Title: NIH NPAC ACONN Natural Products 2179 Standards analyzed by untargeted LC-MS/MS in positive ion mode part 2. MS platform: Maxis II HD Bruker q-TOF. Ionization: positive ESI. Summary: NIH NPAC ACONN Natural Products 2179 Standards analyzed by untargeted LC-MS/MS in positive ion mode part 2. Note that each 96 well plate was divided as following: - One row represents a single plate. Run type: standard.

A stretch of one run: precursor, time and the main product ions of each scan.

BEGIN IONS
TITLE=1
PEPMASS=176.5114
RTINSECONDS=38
86.0032 27
86.9949 8
95.0094 100
96.0060 14
97.0062 4
104.0143 57
107.0011 4
116.0057 38
125.0113 20
146.0076 12
END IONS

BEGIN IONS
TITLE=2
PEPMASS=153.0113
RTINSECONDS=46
78.9967 30
79.0203 14
97.0076 100
101.0123 20
104.9965 10
110.0170 23
118.0186 34
122.9691 11
140.9799 14
141.0163 27
END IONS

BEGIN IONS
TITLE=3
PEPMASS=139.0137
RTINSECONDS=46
78.9961 44
86.9985 10
97.0075 100
107.0037 10
118.0165 13
122.9681 14
123.9762 17
124.9564 11
125.0128 9
125.9592 10
END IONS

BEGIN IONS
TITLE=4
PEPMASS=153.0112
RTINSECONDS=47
78.9960 19
79.0208 22
97.0081 100
101.0147 31
104.9961 20
108.9893 14
110.0201 19
140.9784 29
141.0176 18
141.9861 21
END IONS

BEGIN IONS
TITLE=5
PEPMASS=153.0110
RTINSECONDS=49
78.9963 62
97.0082 100
101.0137 24
108.9903 20
109.0088 15
110.0199 14
139.0013 12
140.9791 13
141.0151 30
141.9883 18
END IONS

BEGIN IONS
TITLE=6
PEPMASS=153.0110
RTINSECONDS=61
78.9978 31
79.0205 21
90.9483 11
97.0078 100
109.0113 21
111.0207 13
114.0017 16
122.9691 11
140.9776 23
141.0161 18
END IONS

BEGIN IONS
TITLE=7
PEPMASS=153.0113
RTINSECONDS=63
78.9951 46
90.9770 12
97.0083 100
101.0167 14
110.0183 18
123.0083 33
138.9996 19
140.9812 57
141.0160 16
141.9885 27
END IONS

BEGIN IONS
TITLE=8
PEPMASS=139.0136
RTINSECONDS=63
78.9963 23
80.9385 9
87.9983 11
95.9999 10
97.0083 100
109.0157 9
118.0162 16
122.9723 9
125.0002 10
125.9562 10
END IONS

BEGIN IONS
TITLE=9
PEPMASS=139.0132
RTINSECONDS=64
78.9970 40
97.0080 100
98.9575 5
99.0014 5
101.9936 4
109.0124 16
115.0183 6
116.9651 9
122.9662 11
123.9747 5
END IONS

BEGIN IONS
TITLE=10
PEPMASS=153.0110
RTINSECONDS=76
78.9981 26
87.9006 9
88.9922 10
97.0082 100
101.0152 16
104.9953 38
110.0168 21
140.9787 21
141.0161 18
142.9924 16
END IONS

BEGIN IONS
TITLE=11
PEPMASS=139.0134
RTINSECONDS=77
78.9982 22
79.0208 8
95.0118 5
95.9960 10
97.0071 100
99.0044 19
101.9991 9
108.9925 5
118.0141 20
126.9591 5
END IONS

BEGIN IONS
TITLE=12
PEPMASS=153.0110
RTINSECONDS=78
78.9969 22
97.0076 100
104.9928 9
110.0136 7
118.0169 19
123.0055 8
132.0148 10
139.0059 11
140.9807 13
141.0147 15
END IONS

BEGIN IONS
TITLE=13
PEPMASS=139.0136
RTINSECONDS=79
72.9559 20
78.9969 91
95.9961 18
97.0091 100
99.0027 30
109.0136 25
115.0179 17
118.0142 16
123.9771 26
125.9545 17
END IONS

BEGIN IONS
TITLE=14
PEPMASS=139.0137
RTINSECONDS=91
78.9977 26
86.0039 8
86.9972 10
97.0079 100
101.0051 17
104.0173 11
115.0258 19
116.0060 9
118.0172 21
123.9801 9
END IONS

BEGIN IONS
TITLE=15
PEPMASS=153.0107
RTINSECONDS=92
78.9947 30
79.0162 28
97.0073 100
105.0480 24
108.9905 28
109.0124 27
123.0096 34
138.9985 20
140.9753 19
141.0169 24
END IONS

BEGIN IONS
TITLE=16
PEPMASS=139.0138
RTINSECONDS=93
78.9962 39
79.0206 9
80.9453 9
89.9888 12
95.0095 19
97.0092 100
104.9599 22
109.0149 22
115.0200 15
123.9774 11
END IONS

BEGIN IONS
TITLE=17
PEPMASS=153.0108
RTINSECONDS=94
78.9951 16
79.0210 26
91.0557 37
97.0085 100
104.9931 14
105.0448 15
110.0191 16
123.0094 27
140.9793 29
141.0171 21
END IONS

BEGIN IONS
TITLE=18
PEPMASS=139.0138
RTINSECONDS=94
78.9969 74
79.0211 19
86.9939 12
95.0101 14
97.0067 100
109.0121 11
117.0121 11
118.0198 24
124.9915 11
125.9544 13
END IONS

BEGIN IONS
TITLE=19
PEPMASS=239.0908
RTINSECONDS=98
79.0491 16
84.9603 26
102.9719 21
105.0461 16
116.9670 29
135.9569 12
138.9925 18
163.0784 12
178.9774 14
239.0893 100
END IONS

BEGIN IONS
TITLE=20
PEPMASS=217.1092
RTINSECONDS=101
91.0535 20
93.0724 33
95.0440 16
95.0836 15
97.0087 85
105.0461 48
139.0022 21
148.0049 21
157.0125 100
199.0052 15
END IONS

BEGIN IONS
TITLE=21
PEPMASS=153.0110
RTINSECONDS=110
78.9982 19
90.9481 20
97.0085 100
101.0152 22
104.9979 26
105.0435 21
118.0166 58
123.0072 31
140.9805 20
141.9874 35
END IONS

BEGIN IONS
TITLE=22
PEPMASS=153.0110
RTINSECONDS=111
78.9952 29
97.0068 100
104.9930 24
106.9701 10
108.9895 10
109.0137 12
118.0187 22
123.0130 23
140.9813 14
141.0168 41
END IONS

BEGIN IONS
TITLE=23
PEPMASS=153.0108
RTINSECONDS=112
78.9969 28
79.0193 21
91.0598 16
97.0072 100
101.0135 27
108.9895 17
110.0188 14
123.0918 15
140.9792 13
141.0167 27
END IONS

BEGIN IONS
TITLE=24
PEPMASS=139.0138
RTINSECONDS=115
69.9832 13
78.9952 42
79.0214 33
86.9947 41
95.0097 38
96.0018 40
97.0076 100
103.9984 15
116.0093 16
120.9873 18
END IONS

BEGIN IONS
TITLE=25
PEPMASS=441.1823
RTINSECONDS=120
79.0208 100
95.0879 6
97.0296 6
109.1027 4
119.0848 11
137.0941 6
147.0848 4
165.0912 17
183.1024 14
201.1142 8
END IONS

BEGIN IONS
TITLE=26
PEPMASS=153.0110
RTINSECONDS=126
79.0217 13
88.9921 13
91.0587 15
97.0083 100
101.0165 26
105.0450 14
106.9894 10
118.0166 15
140.9808 15
141.0154 26
END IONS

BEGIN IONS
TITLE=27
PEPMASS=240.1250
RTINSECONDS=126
84.9589 63
91.0535 46
93.0574 41
120.0806 64
138.0553 93
162.9745 60
180.1013 100
180.9822 56
198.1151 73
240.1246 54
END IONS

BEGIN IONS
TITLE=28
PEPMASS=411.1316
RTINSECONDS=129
149.0243 20
151.0392 22
177.0213 27
179.0336 100
195.0282 67
205.0503 24
207.0287 53
209.0458 99
225.0353 26
291.0875 58
END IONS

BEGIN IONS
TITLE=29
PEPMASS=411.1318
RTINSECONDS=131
179.0332 100
180.0381 18
195.0273 20
207.0300 29
209.0454 71
217.0849 17
237.0370 13
245.0825 16
291.0860 58
309.0995 16
END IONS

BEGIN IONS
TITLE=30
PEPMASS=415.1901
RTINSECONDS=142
135.0837 3
144.0805 100
145.0834 12
151.0752 5
171.0930 5
217.0989 21
226.1541 4
415.1886 5
END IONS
